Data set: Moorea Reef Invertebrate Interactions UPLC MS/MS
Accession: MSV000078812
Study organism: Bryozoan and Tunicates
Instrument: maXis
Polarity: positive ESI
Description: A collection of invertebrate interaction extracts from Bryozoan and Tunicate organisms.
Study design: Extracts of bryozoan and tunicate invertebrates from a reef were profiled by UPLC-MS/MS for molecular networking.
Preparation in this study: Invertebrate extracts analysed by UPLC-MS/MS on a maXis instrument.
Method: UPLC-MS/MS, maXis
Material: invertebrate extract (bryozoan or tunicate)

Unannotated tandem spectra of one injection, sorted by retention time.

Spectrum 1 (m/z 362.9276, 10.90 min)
strong (>30%): 158.9619
medium (5-30%): 361.2923 361.1827 304.3023 303.1862 251.0904 226.9532 202.1280

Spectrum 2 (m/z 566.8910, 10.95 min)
strong (>30%): 311.2912 284.2911 283.2655 226.9504 158.9639
medium (5-30%): 565.3451 564.3732 312.3187 303.3088 294.9378 284.0884 277.1384 237.1109 228.9579 228.7393 164.0802 159.9688 77.8881

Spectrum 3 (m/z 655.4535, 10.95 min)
strong (>30%): 653.5048 589.4861 588.4664 587.4674 534.5097 381.3230 332.2710 319.2122 133.0988
medium (5-30%): 653.5434 651.9177 569.5112 448.1008 425.2186 398.2347 311.2807 223.1189 187.1164

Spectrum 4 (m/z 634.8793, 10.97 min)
strong (>30%): 226.9513 158.9635
medium (5-30%): 632.5384 632.4684 631.5257 559.4796 362.9359 311.2917 309.2829 293.1851 284.2646 283.2665 281.2531 227.9611 226.9877 161.0197 135.1144 135.0011

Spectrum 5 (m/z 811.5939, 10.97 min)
strong (>30%): 811.5917 809.5333 756.4977 539.3080 226.9497 143.1131
medium (5-30%): 743.5312 604.8405 430.9062 418.9997 406.3052 335.2474 297.2450 279.0870 276.9368 244.9978 185.0817 184.0745

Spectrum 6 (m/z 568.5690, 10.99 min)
strong (>30%): 568.5654 311.2963 284.2924 283.2592 226.9511 158.9636
medium (5-30%): 362.2214 330.3494 329.1289 313.3618 313.3233 313.2633 312.3239 302.3008 285.2957 240.2700 227.9566 114.9417

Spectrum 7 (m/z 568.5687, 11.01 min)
strong (>30%): 568.5645 311.2920 226.9509
medium (5-30%): 520.3083 313.3683 313.3366 312.3294 312.2962 284.2929 284.2088 266.2964 262.8574 228.9616 227.9615 164.1131 158.9631 123.0394 121.1034

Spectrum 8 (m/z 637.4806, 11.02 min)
strong (>30%): 637.4752 226.9508
medium (5-30%): 635.5318 635.4766 635.4315 634.5093 453.3659 362.9259 338.3309 318.2672 309.2773 283.2605 277.1447 256.2628 228.9556 201.1249 180.9831 158.9629

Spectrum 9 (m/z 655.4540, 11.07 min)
strong (>30%): 588.4686 587.4637
medium (5-30%): 653.5983 653.5380 653.5022 653.3998 653.2637 652.3541 620.3954 589.4693 529.4586 502.8946 479.2975 470.9261 396.2682 362.9115 338.3421 274.2354

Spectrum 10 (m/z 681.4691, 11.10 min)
strong (>30%): 614.4902 613.4809 253.0699
medium (5-30%): 679.6009 679.4722 678.4695 670.3587 668.7529 615.4842 379.3227 309.1263 270.9765 254.0636 235.0593 225.0721 208.9712 181.0515 142.9345

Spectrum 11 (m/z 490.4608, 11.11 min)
strong (>30%): 490.4586 325.1634
medium (5-30%): 487.4706 448.2774 443.3807 433.8957 432.3600 431.2275 401.3365 393.2333 355.1369 318.2036 317.2216 275.1651 273.9819 239.0535 166.0580 158.9641

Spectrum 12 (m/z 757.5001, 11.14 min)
strong (>30%): 689.5098 226.9475
medium (5-30%): 755.6857 754.4981 717.4791 690.5149 467.4191 367.1599 364.2502 362.9228 279.1151 240.9638 216.9260 184.0748 175.1050 164.0078 158.9633 105.0726

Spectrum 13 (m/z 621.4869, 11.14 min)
strong (>30%): 621.4872 550.4485 311.2902 226.9543
medium (5-30%): 619.5398 619.4911 618.5662 573.4953 551.4905 551.4546 547.3599 546.4203 382.6911 338.2542 282.9796 239.8105 175.1444 159.9686

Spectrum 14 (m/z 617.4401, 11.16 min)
strong (>30%): 615.5837 615.5369 615.4627 614.9581 614.6425 550.4505 549.4481 405.9919 347.3093 336.3348 312.2936 311.2876 305.2220 272.0922 226.9464 153.1305 145.1089 138.0616

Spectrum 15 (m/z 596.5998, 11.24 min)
strong (>30%): 596.5981 312.3233 311.2917
medium (5-30%): 594.5736 552.3358 354.3386 342.3462 340.3569 338.3505 313.3332 311.2206 300.2625 283.2538 270.1824 257.7933 222.1452 216.9174 165.0086

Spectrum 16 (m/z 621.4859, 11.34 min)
strong (>30%): 621.4847 338.3404
medium (5-30%): 619.6478 619.5244 619.2914 618.5684 557.2322 550.4698 353.2018 351.2570 342.3050 335.2469 312.3291 311.2932 294.2482 227.9518 158.9666 123.1123

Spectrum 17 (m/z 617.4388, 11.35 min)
strong (>30%): 615.5986 615.5475 615.5090 614.5426 600.4403 550.4553 549.4869 549.4484 502.3953 471.4098 461.2819 413.1447 359.2758 358.2816 343.1261 341.2974 312.3261 151.1752

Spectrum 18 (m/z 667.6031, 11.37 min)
strong (>30%): 667.6013 665.5129 598.4895 597.4802 382.3683 311.3095 226.9507
medium (5-30%): 665.6076 665.2697 664.6113 597.5276 419.2431 408.2471 382.4460 337.3220 326.2832 321.1765 313.3120

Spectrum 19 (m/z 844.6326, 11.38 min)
strong (>30%): 842.6520 827.6731 777.5851 697.5984 694.5286 566.8743 461.3456 442.4052 439.1523 363.2980 338.7519 329.2142 320.1970 235.1241 228.9527 197.0753 158.9679 90.0586

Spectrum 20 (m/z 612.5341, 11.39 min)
strong (>30%): 612.5320
medium (5-30%): 610.5027 610.3210 550.5527 515.5789 379.2093 328.3123 313.2631 298.3120 298.2811 291.8955 286.2684 284.2653 272.9920 226.9543 164.8506 150.1304 145.0970

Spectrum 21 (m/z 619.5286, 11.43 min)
strong (>30%): 619.5270
medium (5-30%): 617.6321 617.5165 549.4518 417.1894 415.2822 363.2806 338.3453 336.3149 336.1727 313.3352 312.3265 311.2909 300.9251 268.9485 233.1917 213.0072 164.0802

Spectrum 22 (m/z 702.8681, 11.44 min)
strong (>30%): 294.9388 226.9526
medium (5-30%): 699.5976 545.3567 433.4155 430.9106 372.2466 362.9284 347.2946 339.2829 332.0246 323.2570 227.9546 185.0842 184.0716 180.1095 158.9617 109.1004

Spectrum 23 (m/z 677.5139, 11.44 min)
strong (>30%): 677.5190 612.5301
medium (5-30%): 675.6005 674.6038 620.3612 613.5481 607.3910 602.0206 551.3416 535.3425 501.4553 431.9426 404.1427 397.3429 337.1982 324.1458 270.9986 163.1516

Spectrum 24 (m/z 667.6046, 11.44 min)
strong (>30%): 667.5959 665.5126 311.2933 283.2638
medium (5-30%): 664.5518 601.4770 601.4205 597.4882 566.9131 532.1855 384.3001 341.7166 331.3400 328.1796 312.2986 304.0904 294.2108 226.9465

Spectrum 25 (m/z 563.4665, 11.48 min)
strong (>30%): 563.4611 226.9517 158.9639
medium (5-30%): 561.8715 561.5203 561.3816 561.3513 561.3058 537.8582 516.4102 507.6834 469.7747 462.8726 362.9232 335.0978 286.2381 226.9815 207.1954

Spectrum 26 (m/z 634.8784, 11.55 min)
strong (>30%): 226.9513
medium (5-30%): 632.6274 632.5323 632.4873 631.5548 631.5237 573.5146 564.4680 563.4612 540.6475 362.9249 333.2614 294.9398 225.2869 210.0363 159.9687 158.9635 79.0191

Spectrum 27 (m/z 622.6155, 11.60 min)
strong (>30%): 622.6111 338.3409 311.2928
medium (5-30%): 620.5714 620.5325 619.5231 491.0379 385.2787 365.3495 339.3477 312.2964 217.0814 193.1081
weak (<5%): 409.2642 324.3279 312.3315 310.8943 102.0929

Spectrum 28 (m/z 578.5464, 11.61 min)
strong (>30%): 578.5430 576.8816 576.5281 509.3419 405.2223 362.9301 301.0660 295.2824 285.2961 277.2837 262.2610 242.9281 226.9556 211.1502 197.1980 194.1903 166.8456 85.0565

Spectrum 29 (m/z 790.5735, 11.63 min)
strong (>30%): 790.5819 732.5007 731.5733 731.4988 607.5010
medium (5-30%): 730.4985 729.5492 729.4929 718.6257 586.5578 585.5406 573.7524 447.9066 294.9409 226.9617 226.9407 184.0711 132.9886

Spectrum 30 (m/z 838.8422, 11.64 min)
strong (>30%): 766.4764 498.8955 430.9099 362.9225 226.9491
medium (5-30%): 767.4733 623.5052 566.8786 500.9160 431.9200 294.9419 235.1289 213.1580 207.2094 175.9482 164.0087 158.9632 157.1037

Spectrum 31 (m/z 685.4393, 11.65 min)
strong (>30%): 685.4318 619.5262 616.4949 615.5806 615.4948 311.2573
medium (5-30%): 683.6091 683.5673 683.5031 682.5861 617.4988 344.1176 312.2580 261.0290 237.1475 235.1272 226.9530 95.0872

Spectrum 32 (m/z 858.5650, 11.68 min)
strong (>30%): 791.5695 790.5712 731.5044 362.9229 315.9511 294.9319 226.9527 158.9631
medium (5-30%): 856.8047 793.5693 650.5215 591.3753 585.5228 468.8651 379.9286 315.6824 293.2152 254.1903

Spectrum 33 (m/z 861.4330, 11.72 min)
strong (>30%): 226.9503
medium (5-30%): 792.5541 791.5724 790.5705 637.3688 577.3788 289.2136 229.1967 216.9323 213.1872 212.8330 193.0835 185.1328 184.0762 158.9609 155.1036 145.1161 132.0637

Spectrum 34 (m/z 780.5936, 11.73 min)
strong (>30%): 641.5073 226.9489 184.0719
medium (5-30%): 778.6508 778.5892 644.5242 590.4665 459.1612 410.2592 390.3083 356.3487 237.1170 216.9153 215.1052 212.0995 196.0826 168.0864 151.9539

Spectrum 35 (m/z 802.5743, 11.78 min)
strong (>30%): 802.5660 800.7585 800.5918 799.5956 744.5044 743.4860 667.5323 665.4937 594.3821 566.8712 498.8999 362.9301 293.2884 283.0129 279.2312 226.9473 184.0740 158.9652

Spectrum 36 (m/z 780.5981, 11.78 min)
strong (>30%): 641.5184 597.5236 577.4837 405.2928 226.9526 184.0710
medium (5-30%): 717.5463 713.5954 710.6285 701.4854 641.5901 590.4899 426.2890 378.2796 357.3627 321.7647 321.2476 263.2024

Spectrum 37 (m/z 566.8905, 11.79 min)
strong (>30%): 226.9508
medium (5-30%): 564.4088 528.4143 452.3745 362.9229 312.3180 311.3499 311.2992 302.2954 295.1931 285.2352 284.2909 227.9516 197.0860 158.9623 142.9364 137.0535 95.1045

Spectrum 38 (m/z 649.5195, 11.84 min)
strong (>30%): 649.5158
medium (5-30%): 647.5021 626.3936 578.4701 511.2469 395.3101 368.2275 353.0592 310.9168 309.2622 282.2805 243.9553 242.9257 239.9920 226.9855 226.9488 216.9203 215.1516

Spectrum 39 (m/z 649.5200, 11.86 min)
strong (>30%): 649.5148
medium (5-30%): 309.1364 226.9499
weak (<5%): 605.4113 594.4453 542.8737 528.4289 447.2669 368.2314 358.1678 340.2396 309.1644 290.2154 267.1084 242.9189 227.9529 196.1242 181.0794

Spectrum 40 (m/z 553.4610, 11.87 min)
strong (>30%): 553.4533
medium (5-30%): 551.5115 550.6257 518.3229 485.3908 425.3410 405.1944 400.1853 397.2979 336.2378 286.3150 284.2892 270.2839 252.2730 226.9559 216.9348 158.9641 143.9992

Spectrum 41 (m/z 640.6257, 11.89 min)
strong (>30%): 640.6234 311.2964 283.2638
medium (5-30%): 638.6828 638.6082 638.5238 637.5446 597.2619 555.3604 497.1041 357.3556 312.2960 311.2455 284.2728 226.9659 226.9483 181.0903 177.7999

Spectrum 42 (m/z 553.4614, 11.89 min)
strong (>30%): 553.4614 551.5328 366.1661 277.1483 162.1344 158.9637
medium (5-30%): 534.3348 369.1446 329.2433 296.3365 283.2576 249.8592 243.1703 239.1334 177.1243 141.0645 137.1726 109.0983

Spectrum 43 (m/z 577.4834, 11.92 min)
strong (>30%): 577.4760 324.2924 321.1303 69.9347
medium (5-30%): 575.4728 574.6058 550.6736 540.3654 519.1616 488.3229 409.3532 339.3490 327.9273 311.9442 301.9436 297.2376 285.1688 107.9649

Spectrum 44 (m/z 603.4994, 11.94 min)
strong (>30%): 603.4934 600.5090 226.9494
medium (5-30%): 601.4948 599.5951 583.4540 579.2100 557.4798 542.4098 535.4377 421.3179 403.2385 339.2787 314.3369 289.9102 276.2378 172.1171 158.9687

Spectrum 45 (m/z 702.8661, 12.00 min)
strong (>30%): 430.9171 362.9262 226.9509
medium (5-30%): 638.5094 637.5637 637.5117 509.5036 364.9271 363.9258 337.1063 311.2522 309.1643 294.9333 263.9225 184.0751 157.1859 141.1635 129.0750

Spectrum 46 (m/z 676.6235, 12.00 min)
strong (>30%): 676.6171 673.6215 673.5694 661.5245 626.8070 606.4835 606.2435 605.4980 570.9067 377.3286 377.2861 331.2670 324.3171 299.2708 216.9145 200.9472 187.1406 123.0437

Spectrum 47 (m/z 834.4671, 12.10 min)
strong (>30%): 766.4709 430.9131 362.9280 226.9500
medium (5-30%): 768.4889 767.4670 762.4999 566.8843 500.3589 498.9021 429.0734 355.0742 294.9386 217.0637 184.0794 167.0562 155.1278 119.0871

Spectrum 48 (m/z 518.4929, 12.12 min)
strong (>30%): 516.4090 516.3627 515.3293 457.2020 455.3836 404.2178 316.2052 311.1222 301.8913 291.2190 281.2655 263.1281 226.9525 217.0491 199.0147 180.9616 158.9653 108.9009

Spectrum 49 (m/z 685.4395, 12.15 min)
strong (>30%): 685.4306 683.5973 356.3889 311.2568 129.0544 124.9571
medium (5-30%): 682.5545 681.5936 681.5261 537.2567 521.5148 382.3323 379.2699 356.3589 326.2860 238.2600 153.0565 121.1009

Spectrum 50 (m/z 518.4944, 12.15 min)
strong (>30%): 518.4888
medium (5-30%): 515.4391 515.4099 459.3047 458.4228 408.7004 404.2853 381.2557 373.0977 323.0891 303.1224 249.1045 237.1040 214.0063 194.0957 163.0695 162.9987 137.0581

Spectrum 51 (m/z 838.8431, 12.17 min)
strong (>30%): 430.9138 362.9241 226.9516
medium (5-30%): 782.7555 757.9531 568.4941 566.8898 498.8974 489.2978 431.9146 363.9222 336.1314 297.0972 294.9367 290.1298 279.0901 145.0223 97.0971

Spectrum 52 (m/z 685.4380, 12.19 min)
strong (>30%): 685.4349 683.6339
medium (5-30%): 683.5966 682.5213 638.0963 621.5150 529.4535 515.0090 480.9881 472.9088 356.3520 325.2728 313.2625 311.2582 298.9199 226.9583 184.0679 155.1032

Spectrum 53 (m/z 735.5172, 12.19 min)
strong (>30%): 733.5394 668.5250 667.5269 603.4926 226.9496
medium (5-30%): 732.4943 669.5215 665.5874 665.5372 664.5780 664.5295 604.4915 591.4714 430.9185 362.9246 349.2093 164.0070 142.9375

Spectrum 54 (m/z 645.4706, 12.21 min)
strong (>30%): 578.4807 577.4747 226.9505
medium (5-30%): 643.6127 641.6234 577.6889 485.4430 447.3927 386.6813 371.1720 312.2962 306.2021 294.9474 272.2393 265.2747 211.2137 122.1034 107.0841

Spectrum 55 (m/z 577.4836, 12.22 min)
strong (>30%): 577.4773 575.2916 343.1327
medium (5-30%): 574.3426 417.3631 371.1528 357.3850 339.1139 317.2458 309.1711 298.9197 285.2422 221.1915 219.0550 181.0900 158.9612 111.1204 99.0769

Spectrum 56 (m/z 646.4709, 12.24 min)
strong (>30%): 644.6034 643.6072 614.3751 581.3518 577.6602 577.4781 490.1873 457.3550 349.2797 302.2992 295.2242 260.9419 254.0545 242.9249 226.9479 221.1146 175.1468 106.9524

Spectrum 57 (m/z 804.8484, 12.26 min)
strong (>30%): 802.5777 743.4990 735.5089 733.4982 686.7982 668.5244 667.5252 667.4625 663.5117 638.9113 566.8822 463.4759 430.9633 430.9081 296.8640 226.9506 184.0762 143.1152

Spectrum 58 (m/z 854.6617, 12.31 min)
strong (>30%): 854.6542
medium (5-30%): 791.5759 790.5685 788.5402 783.4572 584.9682 515.8754 447.9123 441.3466 431.9290 430.9212 378.8907 362.9303 348.1356 270.1168 184.0838 164.9139 134.1031

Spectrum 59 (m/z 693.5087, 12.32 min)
strong (>30%): 691.5467 629.5055 626.5217 625.5098 397.3331 226.9518 184.0740
medium (5-30%): 627.5143 538.6871 398.3408 328.2904 313.2742 218.9195 216.9229 194.1623 135.1162 120.9741 115.0863

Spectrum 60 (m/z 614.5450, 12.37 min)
strong (>30%): 614.5436 612.4343 611.5784 595.5823 594.5750 471.3400 415.3545 369.1976 318.2943 304.2832 300.2863 283.2751 282.2771 280.9588 270.9759 269.2646 211.0838 206.1085
